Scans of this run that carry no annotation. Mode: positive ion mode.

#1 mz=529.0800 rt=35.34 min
| mass/charge | relative abundance |
| :--- | :--- |
| 133.0862 | 16 |
| 211.1694 | 72 |
| 229.1799 | 106 |
| 376.0585 | 16 |
| 485.0868 | 463 |
| 486.0905 | 43 |
| 501.0822 | 79 |
| 529.0767 | 999 |

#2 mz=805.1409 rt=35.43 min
| mass/charge | relative abundance |
| :--- | :--- |
| 259.0603 | 267 |
| 273.0391 | 121 |
| 287.0550 | 273 |
| 319.0450 | 150 |
| 349.0702 | 148 |
| 377.0651 | 177 |
| 378.0735 | 999 |
| 379.0813 | 258 |
| 393.0607 | 316 |
| 395.0749 | 145 |
| 407.0403 | 510 |
| 513.0835 | 211 |
| 514.0886 | 121 |
| 515.0972 | 195 |
| 529.0767 | 177 |
| 531.0924 | 586 |
| 546.0786 | 161 |
| 559.0879 | 472 |
| 681.0876 | 415 |
| 682.0945 | 280 |
| 787.1304 | 257 |
| 805.1417 | 218 |

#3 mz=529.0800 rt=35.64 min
| mass/charge | relative abundance |
| :--- | :--- |
| 89.0603 | 74 |
| 133.0861 | 73 |
| 149.1325 | 26 |
| 167.1432 | 30 |
| 211.1694 | 151 |
| 212.1724 | 23 |
| 229.1799 | 769 |
| 230.1833 | 98 |
| 235.0603 | 24 |
| 333.0758 | 41 |
| 473.0878 | 40 |
| 483.0716 | 33 |
| 485.0869 | 682 |
| 486.0905 | 55 |
| 501.0822 | 150 |
| 529.0768 | 999 |

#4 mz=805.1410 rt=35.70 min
| mass/charge | relative abundance |
| :--- | :--- |
| 259.0600 | 309 |
| 287.0547 | 240 |
| 378.0733 | 494 |
| 379.0811 | 164 |
| 393.0595 | 209 |
| 407.0398 | 999 |
| 503.0969 | 195 |
| 513.0818 | 154 |
| 514.0912 | 185 |
| 529.0771 | 242 |
| 530.0831 | 165 |
| 531.0919 | 500 |
| 541.0769 | 194 |
| 546.0803 | 429 |
| 559.0876 | 800 |
| 638.1068 | 256 |
| 653.0897 | 373 |
| 667.1080 | 188 |
| 681.0872 | 997 |
| 682.0947 | 518 |
| 787.1294 | 224 |
| 805.1389 | 259 |

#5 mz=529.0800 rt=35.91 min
| mass/charge | relative abundance |
| :--- | :--- |
| 89.0603 | 41 |
| 133.0861 | 52 |
| 151.0390 | 35 |
| 179.0703 | 32 |
| 211.1693 | 96 |
| 227.1644 | 33 |
| 228.1673 | 28 |
| 229.1799 | 311 |
| 230.1833 | 39 |
| 230.2478 | 61 |
| 259.0605 | 29 |
| 333.0754 | 70 |
| 349.0710 | 35 |
| 349.1067 | 30 |
| 455.0778 | 25 |
| 473.0871 | 62 |
| 483.0715 | 37 |
| 485.0868 | 588 |
| 486.0909 | 43 |
| 501.0821 | 265 |
| 511.1036 | 23 |
| 529.0768 | 999 |

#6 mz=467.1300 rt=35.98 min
| mass/charge | relative abundance |
| :--- | :--- |
| 178.0625 | 518 |
| 179.0706 | 125 |
| 245.0807 | 178 |
| 245.1382 | 75 |
| 257.0807 | 147 |
| 269.0807 | 702 |
| 273.0756 | 231 |
| 286.0835 | 64 |
| 287.0912 | 214 |
| 289.0341 | 193 |
| 297.0756 | 170 |
| 301.0703 | 72 |
| 315.0861 | 514 |
| 331.1174 | 59 |
| 375.0858 | 68 |
| 393.0966 | 113 |
| 403.0813 | 81 |
| 421.0915 | 989 |
| 422.0947 | 91 |
| 449.0865 | 999 |
| 450.0900 | 98 |
| 467.1330 | 62 |

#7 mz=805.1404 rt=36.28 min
| mass/charge | relative abundance |
| :--- | :--- |
| 259.0602 | 190 |
| 273.0396 | 107 |
| 287.0550 | 242 |
| 378.0732 | 205 |
| 393.0599 | 115 |
| 407.0400 | 172 |
| 514.0898 | 193 |
| 515.0963 | 113 |
| 529.0763 | 167 |
| 530.0849 | 158 |
| 531.0930 | 358 |
| 545.0729 | 136 |
| 546.0797 | 338 |
| 559.0868 | 139 |
| 638.1059 | 167 |
| 653.0892 | 269 |
| 654.0988 | 104 |
| 667.1100 | 185 |
| 681.0877 | 999 |
| 682.0942 | 547 |
| 787.1280 | 209 |
| 805.1407 | 409 |

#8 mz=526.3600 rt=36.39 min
| mass/charge | relative abundance |
| :--- | :--- |
| 72.0815 | 72 |
| 89.0603 | 48 |
| 133.0861 | 57 |
| 136.0758 | 230 |
| 171.1493 | 40 |
| 199.1442 | 84 |
| 227.1642 | 999 |
| 228.1677 | 52 |
| 235.1441 | 150 |
| 236.1478 | 33 |
| 263.1390 | 298 |
| 264.1427 | 67 |
| 299.1391 | 125 |
| 300.1425 | 35 |
| 317.1859 | 32 |
| 327.1340 | 146 |
| 328.1374 | 52 |
| 362.2074 | 52 |

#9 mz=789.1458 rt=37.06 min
| mass/charge | relative abundance |
| :--- | :--- |
| 179.0703 | 52 |
| 184.0735 | 53 |
| 259.0601 | 999 |
| 260.0638 | 44 |
| 273.0393 | 276 |
| 287.0550 | 290 |
| 365.0659 | 34 |
| 378.0742 | 35 |
| 393.0598 | 47 |
| 395.0764 | 110 |
| 409.0554 | 35 |
| 497.0872 | 34 |
| 503.0971 | 288 |
| 515.0976 | 121 |
| 525.0833 | 55 |
| 529.0767 | 43 |
| 531.0923 | 150 |
| 543.0922 | 307 |
| 544.0948 | 35 |
| 650.1041 | 35 |
| 771.1309 | 97 |
| 789.1444 | 133 |

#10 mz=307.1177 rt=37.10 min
| mass/charge | relative abundance |
| :--- | :--- |
| 85.0290 | 215 |
| 160.0393 | 659 |
| 191.0703 | 33 |
| 221.0808 | 117 |
| 223.0964 | 999 |
| 224.0998 | 46 |
| 265.1070 | 55 |

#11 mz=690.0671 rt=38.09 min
| mass/charge | relative abundance |
| :--- | :--- |
| 151.0391 | 77 |
| 259.0602 | 46 |
| 313.0707 | 37 |
| 364.0241 | 46 |
| 371.0057 | 39 |
| 371.9884 | 36 |
| 373.0005 | 787 |
| 374.0038 | 30 |
| 390.0031 | 999 |
| 391.0072 | 65 |
| 398.9799 | 55 |
| 415.9818 | 30 |
| 416.9903 | 198 |
| 463.0110 | 166 |
| 487.0111 | 108 |
| 505.0215 | 76 |
| 511.0660 | 36 |
| 523.0323 | 100 |
| 540.0352 | 34 |

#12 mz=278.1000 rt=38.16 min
| mass/charge | relative abundance |
| :--- | :--- |
| 57.0707 | 32 |
| 133.0496 | 40 |
| 149.0234 | 286 |
| 157.0495 | 999 |
| 158.0529 | 106 |
| 203.0914 | 34 |
| 243.0651 | 155 |
| 261.0757 | 949 |
| 262.0790 | 42 |

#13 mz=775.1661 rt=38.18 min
| mass/charge | relative abundance |
| :--- | :--- |
| 151.0390 | 598 |
| 179.0704 | 75 |
| 184.0731 | 65 |
| 259.0601 | 999 |
| 260.0650 | 65 |
| 271.0599 | 56 |
| 273.0758 | 147 |
| 367.0824 | 53 |
| 378.0735 | 75 |
| 379.0817 | 105 |
| 393.0606 | 116 |
| 394.0655 | 90 |
| 395.0761 | 257 |
| 439.1747 | 55 |
| 457.1859 | 107 |
| 487.1024 | 124 |
| 511.1046 | 62 |
| 515.0972 | 265 |
| 516.1038 | 113 |
| 517.1128 | 190 |
| 529.1131 | 289 |
| 775.1677 | 390 |

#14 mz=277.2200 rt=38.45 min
| mass/charge | relative abundance |
| :--- | :--- |
| 157.0495 | 646 |
| 243.0651 | 149 |
| 259.0601 | 209 |
| 260.0634 | 82 |
| 261.0756 | 999 |
| 277.2162 | 57 |

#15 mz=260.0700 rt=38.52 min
| mass/charge | relative abundance |
| :--- | :--- |
| 108.0573 | 49 |
| 109.0652 | 44 |
| 175.0755 | 53 |
| 215.0704 | 146 |
| 231.0652 | 999 |
| 232.0685 | 166 |
| 233.0810 | 45 |
| 243.0652 | 795 |

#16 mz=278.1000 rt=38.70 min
| mass/charge | relative abundance |
| :--- | :--- |
| 57.0708 | 40 |
| 99.0809 | 42 |
| 133.0497 | 40 |
| 149.0234 | 360 |
| 157.0496 | 999 |
| 158.0529 | 110 |
| 163.1118 | 36 |
| 203.0914 | 33 |
| 243.0652 | 165 |
| 259.2058 | 33 |
| 260.0635 | 39 |
| 261.0758 | 951 |
| 262.0791 | 44 |

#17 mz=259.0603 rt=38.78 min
| mass/charge | relative abundance |
| :--- | :--- |
| 231.0652 | 110 |
| 259.0601 | 999 |

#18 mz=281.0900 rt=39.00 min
| mass/charge | relative abundance |
| :--- | :--- |
| 57.0707 | 89 |
| 58.0741 | 38 |
| 113.9640 | 33 |
| 149.0234 | 476 |
| 150.0268 | 476 |
| 151.0274 | 40 |
| 235.0627 | 31 |
| 240.0681 | 378 |
| 258.0787 | 999 |
| 259.0820 | 33 |

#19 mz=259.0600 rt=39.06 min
| mass/charge | relative abundance |
| :--- | :--- |
| 231.0653 | 113 |
| 259.0602 | 999 |

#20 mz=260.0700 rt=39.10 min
| mass/charge | relative abundance |
| :--- | :--- |
| 108.0574 | 15 |
| 109.0651 | 14 |
| 175.0755 | 15 |
| 203.0705 | 11 |
| 215.0703 | 57 |
| 231.0652 | 270 |
| 232.0684 | 45 |
| 233.0809 | 23 |
| 243.0652 | 300 |
| 260.0661 | 999 |

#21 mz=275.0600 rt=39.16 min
| mass/charge | relative abundance |
| :--- | :--- |
| 229.0496 | 130 |
| 247.0601 | 59 |
| 257.0807 | 999 |
| 258.0842 | 36 |

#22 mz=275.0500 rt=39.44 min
| mass/charge | relative abundance |
| :--- | :--- |
| 215.1795 | 84 |
| 229.0495 | 269 |
| 247.0601 | 113 |
| 257.0807 | 999 |
| 257.1898 | 39 |
| 258.0842 | 36 |

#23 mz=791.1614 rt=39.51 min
| mass/charge | relative abundance |
| :--- | :--- |
| 151.0390 | 30 |
| 179.0703 | 32 |
| 259.0602 | 231 |
| 271.0602 | 46 |
| 273.0399 | 37 |
| 287.0550 | 999 |
| 288.0584 | 51 |
| 299.0546 | 46 |
| 324.0995 | 42 |
| 378.0734 | 41 |
| 379.0815 | 34 |
| 393.0605 | 47 |
| 395.0764 | 55 |
| 515.0969 | 46 |
| 517.1120 | 31 |
| 531.0925 | 185 |
| 532.0993 | 64 |
| 533.1085 | 44 |
| 545.1090 | 63 |
| 755.1387 | 62 |
| 773.1487 | 53 |
| 791.1622 | 46 |

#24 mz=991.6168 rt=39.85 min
| mass/charge | relative abundance |
| :--- | :--- |
| 330.1268 | 44 |
| 331.1354 | 90 |
| 348.1367 | 189 |
| 349.1459 | 999 |
| 350.1494 | 83 |
| 367.1567 | 118 |

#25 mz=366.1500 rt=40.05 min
| mass/charge | relative abundance |
| :--- | :--- |
| 143.9869 | 47 |
| 151.9920 | 42 |
| 165.9713 | 71 |
| 170.0026 | 49 |
| 171.1381 | 44 |
| 179.9870 | 56 |
| 183.9819 | 59 |
| 188.9846 | 127 |
| 200.0133 | 52 |
| 206.9952 | 57 |
| 228.0597 | 44 |
| 230.0754 | 58 |
| 232.0910 | 192 |
| 252.0445 | 87 |
| 328.1119 | 113 |
| 329.1400 | 59 |
| 330.1253 | 185 |
| 331.1354 | 479 |
| 347.1505 | 118 |
| 348.1380 | 131 |
| 348.1529 | 70 |
| 349.1461 | 999 |

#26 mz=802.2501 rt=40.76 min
| mass/charge | relative abundance |
| :--- | :--- |
| 205.1012 | 31 |
| 221.0962 | 32 |
| 249.0910 | 149 |
| 259.0601 | 999 |
| 260.0635 | 40 |
| 267.1016 | 206 |
| 273.0757 | 229 |

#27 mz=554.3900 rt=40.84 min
| mass/charge | relative abundance |
| :--- | :--- |
| 89.0603 | 56 |
| 101.0714 | 35 |
| 133.0861 | 63 |
| 255.1954 | 999 |
| 256.1988 | 35 |
| 259.0601 | 211 |
| 260.0637 | 34 |
| 463.1387 | 111 |

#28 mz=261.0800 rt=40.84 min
| mass/charge | relative abundance |
| :--- | :--- |
| 108.0573 | 46 |
| 109.0651 | 39 |
| 123.0443 | 63 |
| 125.0599 | 26 |
| 149.0234 | 36 |
| 187.0756 | 29 |
| 215.0703 | 185 |
| 225.1486 | 26 |
| 232.0685 | 46 |
| 233.0809 | 96 |
| 242.1983 | 64 |
| 243.0652 | 856 |
| 244.0687 | 39 |
| 246.0525 | 30 |
| 261.0760 | 999 |

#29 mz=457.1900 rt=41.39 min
| mass/charge | relative abundance |
| :--- | :--- |
| 213.1275 | 362 |
| 227.1066 | 163 |
| 231.1380 | 473 |
| 293.1537 | 227 |
| 297.1487 | 179 |
| 305.1172 | 999 |
| 316.0896 | 193 |
| 321.1485 | 418 |
| 339.1590 | 224 |
| 347.1649 | 168 |
| 359.1480 | 195 |
| 361.1796 | 317 |
| 365.1748 | 261 |
| 374.0034 | 160 |
| 379.1905 | 252 |
| 389.1747 | 589 |
| 407.1852 | 575 |
| 411.1232 | 264 |
| 421.2007 | 148 |
| 425.1957 | 228 |
| 439.1755 | 294 |
| 457.1859 | 210 |

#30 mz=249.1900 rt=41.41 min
| mass/charge | relative abundance |
| :--- | :--- |
| 91.0547 | 33 |
| 105.0339 | 141 |
| 115.0546 | 127 |
| 118.0780 | 155 |
| 133.1013 | 40 |
| 143.0492 | 49 |
| 150.0676 | 133 |
| 160.1247 | 103 |
| 161.0961 | 999 |
| 162.0994 | 35 |
| 176.1196 | 201 |
| 189.1638 | 32 |
| 190.0777 | 60 |
| 193.1013 | 234 |
| 203.0855 | 267 |
| 204.0941 | 57 |
| 205.1012 | 336 |
| 206.1045 | 30 |
| 221.0961 | 287 |

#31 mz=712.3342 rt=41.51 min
| mass/charge | relative abundance |
| :--- | :--- |
| 89.0603 | 116 |
| 133.0860 | 125 |
| 179.0704 | 67 |
| 194.0813 | 260 |
| 219.1492 | 55 |
| 227.1640 | 49 |
| 241.1796 | 90 |
| 247.1440 | 102 |
| 270.1123 | 59 |
| 281.2111 | 163 |
| 296.0916 | 999 |
| 297.0946 | 47 |
| 307.2263 | 74 |
| 312.1230 | 80 |
| 325.2372 | 413 |
| 339.1338 | 134 |
| 350.1023 | 403 |
| 367.1294 | 50 |
| 466.1974 | 102 |
| 469.1758 | 121 |
| 497.1706 | 203 |
| 613.2662 | 73 |

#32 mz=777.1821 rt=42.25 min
| mass/charge | relative abundance |
| :--- | :--- |
| 114.1281 | 140 |
| 151.0390 | 167 |
| 205.0860 | 129 |
| 259.0601 | 999 |
| 271.0600 | 892 |
| 311.0914 | 90 |
| 313.0705 | 80 |
| 325.1069 | 182 |
| 326.2763 | 80 |
| 327.2321 | 107 |
| 367.0795 | 100 |
| 381.0970 | 150 |
| 395.0763 | 166 |
| 396.0806 | 83 |
| 409.0923 | 147 |
| 475.1389 | 148 |
| 499.1027 | 90 |
| 513.1184 | 238 |
| 517.1130 | 278 |
| 518.1172 | 103 |
| 531.1288 | 117 |
| 553.1494 | 80 |

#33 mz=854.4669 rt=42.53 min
| mass/charge | relative abundance |
| :--- | :--- |
| 341.0907 | 801 |
| 370.0930 | 111 |
| 438.1927 | 250 |
| 464.1956 | 149 |
| 481.1982 | 120 |
| 482.2058 | 999 |
| 483.2087 | 174 |
| 511.2086 | 178 |
| 534.2246 | 88 |
| 551.2284 | 129 |
| 553.2422 | 130 |
| 561.2112 | 151 |
| 579.2220 | 363 |
| 744.4102 | 137 |
| 761.4131 | 230 |
| 762.4202 | 852 |
| 763.4240 | 121 |
| 774.4192 | 95 |
| 779.4262 | 105 |
| 780.4312 | 694 |
| 781.4377 | 91 |
| 792.4301 | 141 |

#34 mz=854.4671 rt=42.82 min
| mass/charge | relative abundance |
| :--- | :--- |
| 341.0907 | 632 |
| 370.0933 | 124 |
| 438.1926 | 232 |
| 464.1955 | 157 |
| 481.1981 | 177 |
| 482.2060 | 999 |
| 483.2098 | 129 |
| 511.2081 | 204 |
| 512.2128 | 98 |
| 523.2081 | 118 |
| 551.2296 | 110 |
| 552.2344 | 131 |
| 553.2422 | 90 |
| 561.2119 | 172 |
| 579.2220 | 381 |
| 744.4122 | 140 |
| 761.4138 | 251 |
| 762.4195 | 799 |
| 774.4188 | 99 |
| 779.4249 | 133 |
| 780.4304 | 688 |
| 792.4307 | 159 |

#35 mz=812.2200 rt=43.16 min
| mass/charge | relative abundance |
| :--- | :--- |
| 89.0603 | 31 |
| 184.0734 | 62 |
| 259.0600 | 144 |
| 273.0757 | 132 |
| 274.0791 | 39 |
| 275.0912 | 999 |
| 287.0544 | 44 |
| 289.0705 | 35 |
| 409.0923 | 35 |
| 447.1069 | 53 |
| 475.1028 | 44 |
| 491.1334 | 38 |
| 519.1296 | 57 |
| 777.1810 | 40 |

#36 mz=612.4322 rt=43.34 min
| mass/charge | relative abundance |
| :--- | :--- |
| 89.0603 | 107 |
| 133.0861 | 101 |
| 269.2111 | 999 |
| 270.2145 | 50 |
| 285.2061 | 43 |
| 313.2373 | 117 |

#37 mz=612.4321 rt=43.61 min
| mass/charge | relative abundance |
| :--- | :--- |
| 89.0603 | 147 |
| 133.0860 | 151 |
| 177.1122 | 42 |
| 269.2110 | 999 |
| 270.2144 | 46 |
| 285.2059 | 46 |
| 313.2371 | 473 |
| 357.2632 | 72 |
| 401.2895 | 70 |

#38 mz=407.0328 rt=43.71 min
| mass/charge | relative abundance |
| :--- | :--- |
| 301.2162 | 31 |
| 324.9786 | 71 |
| 342.9900 | 563 |
| 360.0037 | 32 |
| 361.0005 | 711 |
| 366.0060 | 999 |
| 367.0093 | 44 |
| 384.0166 | 217 |

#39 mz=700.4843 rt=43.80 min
| mass/charge | relative abundance |
| :--- | :--- |
| 89.0603 | 296 |
| 133.0860 | 271 |
| 171.1380 | 47 |
| 177.1122 | 82 |
| 269.2110 | 561 |
| 313.2371 | 999 |
| 314.2407 | 37 |
| 357.2633 | 163 |
| 401.2897 | 132 |
| 445.3159 | 67 |

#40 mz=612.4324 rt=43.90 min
| mass/charge | relative abundance |
| :--- | :--- |
| 72.0815 | 38 |
| 89.0603 | 205 |
| 133.0860 | 208 |
| 171.1380 | 35 |
| 177.1122 | 51 |
| 269.2110 | 999 |
| 270.2145 | 46 |
| 313.2372 | 796 |
| 314.2404 | 31 |
| 337.2492 | 36 |
| 338.2526 | 55 |
| 357.2635 | 152 |
| 401.2897 | 113 |
| 445.3159 | 64 |
| 489.3424 | 33 |
| 577.3948 | 51 |

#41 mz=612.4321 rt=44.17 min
| mass/charge | relative abundance |
| :--- | :--- |
| 89.0603 | 167 |
| 133.0860 | 167 |
| 177.1123 | 49 |
| 269.2111 | 445 |
| 313.2372 | 999 |
| 314.2405 | 50 |
| 327.2014 | 36 |
| 357.2634 | 134 |
| 401.2898 | 107 |
| 445.3160 | 58 |
| 577.3943 | 49 |

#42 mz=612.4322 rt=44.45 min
| mass/charge | relative abundance |
| :--- | :--- |
| 89.0603 | 183 |
| 133.0860 | 181 |
| 177.1122 | 48 |
| 269.2111 | 501 |
| 313.2372 | 999 |
| 314.2407 | 59 |
| 339.2895 | 39 |
| 357.2635 | 141 |
| 401.2897 | 132 |
| 445.3160 | 62 |
| 577.3948 | 58 |

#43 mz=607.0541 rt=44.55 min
| mass/charge | relative abundance |
| :--- | :--- |
| 302.9949 | 104 |
| 317.0107 | 91 |
| 321.0055 | 120 |
| 321.0419 | 96 |
| 329.9813 | 78 |
| 330.9897 | 323 |
| 331.9976 | 141 |
| 333.0053 | 61 |
| 335.0208 | 61 |
| 347.9915 | 240 |
| 349.0004 | 999 |
| 350.0076 | 232 |
| 358.9848 | 158 |
| 366.0015 | 67 |
| 367.0108 | 197 |
| 376.9952 | 70 |
| 427.0112 | 104 |
| 436.0241 | 69 |
| 437.0305 | 88 |
| 454.0345 | 133 |
| 455.0058 | 95 |
| 455.0406 | 115 |

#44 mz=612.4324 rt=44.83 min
| mass/charge | relative abundance |
| :--- | :--- |
| 89.0603 | 96 |
| 133.0861 | 83 |
| 269.2112 | 427 |
| 313.2373 | 212 |
| 317.2087 | 999 |
| 318.2121 | 312 |
| 357.2640 | 33 |
| 401.2901 | 35 |

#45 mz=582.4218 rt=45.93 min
| mass/charge | relative abundance |
| :--- | :--- |
| 89.0603 | 80 |
| 133.0861 | 87 |
| 259.0602 | 32 |
| 275.0551 | 105 |
| 283.2268 | 999 |
| 284.2303 | 43 |
| 327.2531 | 145 |

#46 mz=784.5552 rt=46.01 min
| mass/charge | relative abundance |
| :--- | :--- |
| 86.0971 | 319 |
| 114.1281 | 48 |
| 184.0735 | 999 |
| 185.0769 | 33 |
| 197.0922 | 61 |
| 202.2168 | 45 |
| 215.1028 | 106 |
| 256.1656 | 51 |
| 282.1814 | 111 |
| 283.2269 | 49 |
| 298.2490 | 82 |
| 299.2331 | 172 |
| 300.1919 | 105 |
| 310.1762 | 365 |
| 316.2596 | 58 |
| 328.1868 | 346 |
| 439.3645 | 130 |
| 440.3481 | 187 |
| 469.3024 | 42 |
| 767.5288 | 51 |

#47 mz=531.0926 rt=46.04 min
| mass/charge | relative abundance |
| :--- | :--- |
| 72.0815 | 60 |
| 89.0602 | 33 |
| 101.0714 | 48 |
| 199.1439 | 37 |
| 213.1960 | 48 |
| 241.1910 | 78 |
| 290.1497 | 48 |
| 379.0445 | 129 |
| 393.0600 | 61 |
| 407.0395 | 999 |
| 408.0468 | 323 |
| 431.2656 | 32 |
| 531.0920 | 507 |

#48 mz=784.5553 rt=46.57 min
| mass/charge | relative abundance |
| :--- | :--- |
| 86.0970 | 172 |
| 184.0734 | 999 |
| 185.0768 | 37 |
| 197.0922 | 30 |
| 215.1027 | 52 |
| 282.1814 | 54 |
| 283.2269 | 36 |
| 298.2488 | 40 |
| 299.2333 | 77 |
| 300.1919 | 46 |
| 310.1760 | 204 |
| 328.1867 | 164 |
| 439.3643 | 57 |
| 440.3477 | 94 |

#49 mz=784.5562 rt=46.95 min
| mass/charge | relative abundance |
| :--- | :--- |
| 86.0971 | 105 |
| 184.0735 | 999 |
| 185.0769 | 42 |
| 215.1027 | 31 |
| 282.1812 | 31 |
| 299.2333 | 43 |
| 310.1761 | 110 |
| 328.1868 | 98 |
| 439.3642 | 32 |
| 440.3483 | 49 |

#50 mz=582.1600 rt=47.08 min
| mass/charge | relative abundance |
| :--- | :--- |
| 89.0603 | 62 |
| 133.0860 | 57 |
| 167.0704 | 44 |
| 259.0602 | 55 |
| 261.0757 | 57 |
| 271.0600 | 43 |
| 275.0551 | 185 |
| 283.2268 | 433 |
| 289.0706 | 999 |
| 301.0706 | 42 |
| 307.2632 | 53 |
| 308.2665 | 77 |
| 325.2737 | 42 |
| 327.2528 | 48 |
| 377.0657 | 46 |
| 409.0918 | 94 |
| 459.1073 | 50 |
| 471.1075 | 188 |
| 475.1390 | 75 |
| 487.1026 | 121 |
| 503.1337 | 222 |
| 515.0974 | 57 |

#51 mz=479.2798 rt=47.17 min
| mass/charge | relative abundance |
| :--- | :--- |
| 89.0603 | 128 |
| 137.0598 | 861 |
| 151.0754 | 118 |
| 161.0210 | 190 |
| 165.0547 | 999 |
| 167.0704 | 508 |
| 175.0755 | 787 |
| 179.0704 | 145 |
| 203.1068 | 117 |
| 217.1588 | 442 |
| 219.1015 | 315 |
| 231.1016 | 338 |
| 233.1173 | 668 |
| 241.1588 | 127 |
| 249.1121 | 639 |
| 308.0626 | 116 |
| 319.1696 | 127 |
| 325.2161 | 122 |
| 405.2420 | 133 |
| 443.2581 | 352 |
| 461.2686 | 691 |
| 479.2775 | 517 |

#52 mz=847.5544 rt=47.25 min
| mass/charge | relative abundance |
| :--- | :--- |
| 89.0603 | 44 |
| 114.1280 | 49 |
| 133.0861 | 30 |
| 202.2166 | 64 |
| 234.0761 | 64 |
| 250.1073 | 194 |
| 260.0917 | 999 |
| 278.1024 | 209 |
| 298.2488 | 122 |
| 299.2330 | 249 |
| 316.2597 | 40 |
| 347.1598 | 41 |
| 373.1758 | 789 |
| 374.1790 | 45 |
| 391.1863 | 169 |
| 439.3642 | 117 |
| 440.3481 | 236 |
| 532.3032 | 35 |
| 829.5443 | 31 |
| 830.5270 | 75 |

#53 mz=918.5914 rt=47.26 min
| mass/charge | relative abundance |
| :--- | :--- |
| 86.0970 | 93 |
| 114.1280 | 45 |
| 202.2166 | 76 |
| 220.0967 | 255 |
| 248.0917 | 458 |
| 256.1654 | 41 |
| 298.2488 | 104 |
| 299.2330 | 240 |
| 305.1126 | 42 |
| 316.2598 | 52 |
| 331.1287 | 999 |
| 349.1393 | 719 |
| 390.2020 | 54 |
| 416.2179 | 507 |
| 434.2287 | 197 |
| 439.3644 | 211 |
| 440.3481 | 409 |
| 444.2130 | 951 |
| 445.2164 | 53 |
| 462.2235 | 547 |
| 603.3373 | 51 |
| 901.5644 | 95 |

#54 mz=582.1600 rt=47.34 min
| mass/charge | relative abundance |
| :--- | :--- |
| 89.0603 | 64 |
| 133.0860 | 65 |
| 167.0703 | 76 |
| 259.0602 | 60 |
| 261.0758 | 66 |
| 271.0599 | 39 |
| 275.0549 | 167 |
| 283.2267 | 451 |
| 289.0706 | 999 |
| 290.0739 | 41 |
| 301.0707 | 45 |
| 307.2632 | 66 |
| 308.2666 | 108 |
| 325.2740 | 41 |
| 327.2531 | 49 |
| 409.0918 | 89 |
| 459.1073 | 44 |
| 471.1075 | 205 |
| 475.1387 | 78 |
| 487.1024 | 112 |
| 503.1337 | 222 |
| 515.0977 | 54 |

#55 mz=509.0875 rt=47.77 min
| mass/charge | relative abundance |
| :--- | :--- |
| 89.0603 | 30 |
| 133.0860 | 42 |
| 269.2111 | 47 |
| 297.2423 | 849 |
| 298.2458 | 158 |
| 509.0866 | 999 |

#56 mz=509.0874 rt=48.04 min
| mass/charge | relative abundance |
| :--- | :--- |
| 89.0603 | 38 |
| 133.0861 | 43 |
| 247.1442 | 36 |
| 269.2111 | 41 |
| 297.2424 | 938 |
| 298.2458 | 207 |
| 311.1390 | 34 |
| 313.2374 | 60 |
| 341.2685 | 38 |
| 509.0869 | 999 |

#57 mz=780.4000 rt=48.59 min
| mass/charge | relative abundance |
| :--- | :--- |
| 184.0735 | 306 |
| 198.1279 | 49 |
| 211.1075 | 37 |
| 247.1444 | 56 |
| 338.1749 | 82 |
| 362.1750 | 35 |
| 364.1543 | 999 |
| 365.1576 | 49 |
| 380.1850 | 49 |
| 391.2012 | 34 |
| 407.1972 | 70 |
| 418.1649 | 395 |
| 419.1693 | 34 |
| 435.1923 | 36 |
| 519.2278 | 38 |
| 534.2606 | 56 |
| 537.2381 | 73 |
| 565.2335 | 112 |
| 681.3273 | 40 |

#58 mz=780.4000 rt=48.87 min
| mass/charge | relative abundance |
| :--- | :--- |
| 89.0602 | 33 |
| 133.0861 | 36 |
| 184.0735 | 505 |
| 198.1279 | 52 |
| 219.1491 | 34 |
| 247.1442 | 67 |
| 338.1757 | 72 |
| 362.1753 | 34 |
| 364.1543 | 999 |
| 365.1576 | 59 |
| 380.1859 | 56 |
| 391.2019 | 39 |
| 407.1966 | 79 |
| 418.1649 | 394 |
| 435.1916 | 39 |
| 534.2598 | 61 |
| 537.2382 | 70 |
| 565.2335 | 91 |
| 681.3274 | 54 |

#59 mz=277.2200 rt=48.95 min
| mass/charge | relative abundance |
| :--- | :--- |
| 133.0497 | 38 |
| 157.0496 | 999 |
| 158.0529 | 39 |
| 203.0914 | 35 |
| 235.1693 | 251 |

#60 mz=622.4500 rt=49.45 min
| mass/charge | relative abundance |
| :--- | :--- |
| 89.0603 | 114 |
| 133.0860 | 116 |
| 243.2107 | 48 |
| 261.2212 | 92 |
| 279.2319 | 52 |
| 297.2424 | 39 |
| 305.2474 | 203 |
| 323.2579 | 999 |
| 324.2614 | 40 |
| 367.2843 | 34 |

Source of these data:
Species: Aspergillus nidulans
MS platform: Q Exactive
Preparation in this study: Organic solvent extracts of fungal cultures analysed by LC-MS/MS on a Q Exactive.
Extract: organic solvent extract
Genotype: rpdA knockdown
Strain: FGSC A4
Title: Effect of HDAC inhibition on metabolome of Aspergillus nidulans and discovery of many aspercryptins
